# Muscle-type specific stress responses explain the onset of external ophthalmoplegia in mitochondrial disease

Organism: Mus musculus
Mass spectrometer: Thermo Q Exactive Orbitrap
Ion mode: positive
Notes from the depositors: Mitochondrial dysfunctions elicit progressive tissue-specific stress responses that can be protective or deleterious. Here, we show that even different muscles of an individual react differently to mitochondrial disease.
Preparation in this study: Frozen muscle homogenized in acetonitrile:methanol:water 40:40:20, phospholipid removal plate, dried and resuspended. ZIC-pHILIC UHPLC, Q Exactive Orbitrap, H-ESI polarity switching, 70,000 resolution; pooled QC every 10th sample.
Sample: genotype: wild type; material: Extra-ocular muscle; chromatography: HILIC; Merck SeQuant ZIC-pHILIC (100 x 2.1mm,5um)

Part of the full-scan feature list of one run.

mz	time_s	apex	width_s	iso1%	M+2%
130.086	538	2.1e7	9	6	-
99.080	538	5.8e6	12	-	-
116.107	540	1.9e8	19	7	-
59.061	540	5.2e7	3	-	-
58.065	540	2.1e7	15	3	-
59.061	542	5.0e7	5	0	-
212.095	543	5.9e7	27	9	5
170.092	543	2.5e7	12	7	1
116.071	543	2.0e7	5	-	-
224.128	543	7.4e6	36	13	-
171.113	543	7.3e6	64	8	-
134.118	543	4.9e6	29	6	-
194.085	543	4.7e6	69	7	4
202.180	543	3.5e6	6	-	-
190.107	543	3.4e6	62	7	-
99.080	546	4.9e6	8	-	-
59.061	547	4.9e7	6	0	-
70.065	547	1.0e7	5	-	-
59.061	550	4.3e7	6	-	-
83.060	550	3.0e6	36	-	-
160.097	552	8.4e6	15	7	-
99.080	552	2.5e6	10	-	-
231.134	554	2.5e6	12	11	-
116.071	555	3.9e8	9	0	-
117.074	555	2.3e7	13	2	1
70.065	556	2.9e7	14	5	-
267.137	557	6.5e6	13	9	4
116.067	557	4.2e6	10	-	-
152.057	560	6.6e6	7	-	-
117.110	560	3.2e6	13	-	-
59.061	562	3.8e7	15	-	-
58.065	562	5.1e6	12	-	-
152.057	564	7.9e6	8	6	-
229.155	565	4.7e7	13	12	-
284.099	565	1.1e7	14	13	1
146.081	565	3.7e6	12	-	-
282.120	565	2.9e6	12	-	-
182.081	568	7.4e7	10	10	1
165.055	568	1.1e7	10	6	-
136.076	568	9.8e6	7	7	-
161.092	568	5.0e6	10	4	-
143.081	569	1.1e7	12	6	-
137.046	569	4.0e6	5	-	-
166.053	571	1.5e7	10	4	-
162.104	571	8.3e6	13	-	-
146.117	572	5.1e6	5	-	-
169.035	574	3.9e6	10	-	-
162.121	575	6.8e6	14	-	-
163.110	576	8.0e6	9	-	-
162.112	577	2.3e9	8	8	1
160.133	577	5.1e8	7	10	1
146.118	577	1.9e7	5	-	-
247.058	577	7.1e6	10	-	-
58.065	579	1.2e7	10	6	-
162.057	579	3.5e6	16	-	-
162.106	581	2.4e7	12	-	-
59.073	581	3.4e6	9	-	-
60.081	581	2.6e6	12	-	-
160.133	582	6.4e8	6	8	-
141.999	583	3.2e6	6	-	-
146.118	584	3.4e7	12	8	-
160.140	584	4.5e6	14	-	-
262.128	585	3.4e7	14	12	-
141.999	586	4.3e6	7	-	-
175.108	588	2.5e7	12	8	-
104.071	588	6.8e6	7	-	-
59.061	589	1.6e7	10	-	-
220.191	589	3.6e6	19	15	-
172.169	589	3.4e6	20	-	-
90.091	589	2.6e6	6	-	-
385.128	590	1.3e7	13	16	5
137.046	591	5.3e6	7	-	-
357.213	592	6.7e6	17	18	-
248.113	593	1.4e7	12	11	-
104.071	593	9.8e6	6	5	-
162.109	593	6.7e6	10	-	-
137.046	595	8.2e6	3	6	1
574.094	595	4.4e6	12	19	-
118.086	596	3.1e7	56	-	-
74.096	596	6.3e6	10	-	-
90.091	596	5.8e6	15	5	-
130.159	596	3.1e6	7	-	-
431.141	597	9.4e6	13	17	3
59.061	598	1.4e7	14	-	-
83.060	602	3.0e6	5	-	-
310.113	603	2.3e6	13	13	-
130.159	605	5.8e6	14	9	-
83.060	607	2.7e6	7	-	-
120.065	610	1.5e7	5	-	-
102.055	610	2.5e6	6	-	-
241.129	612	2.3e8	15	10	1
212.102	612	5.2e6	13	12	-
285.119	612	3.5e6	13	13	-
59.061	613	9.1e6	6	-	-
121.068	613	7.1e6	13	-	-
74.096	613	6.9e6	14	-	-
104.071	613	6.8e6	7	-	-
170.092	613	6.6e6	27	7	-
242.127	613	3.3e6	14	-	-
83.060	613	2.8e6	8	-	-
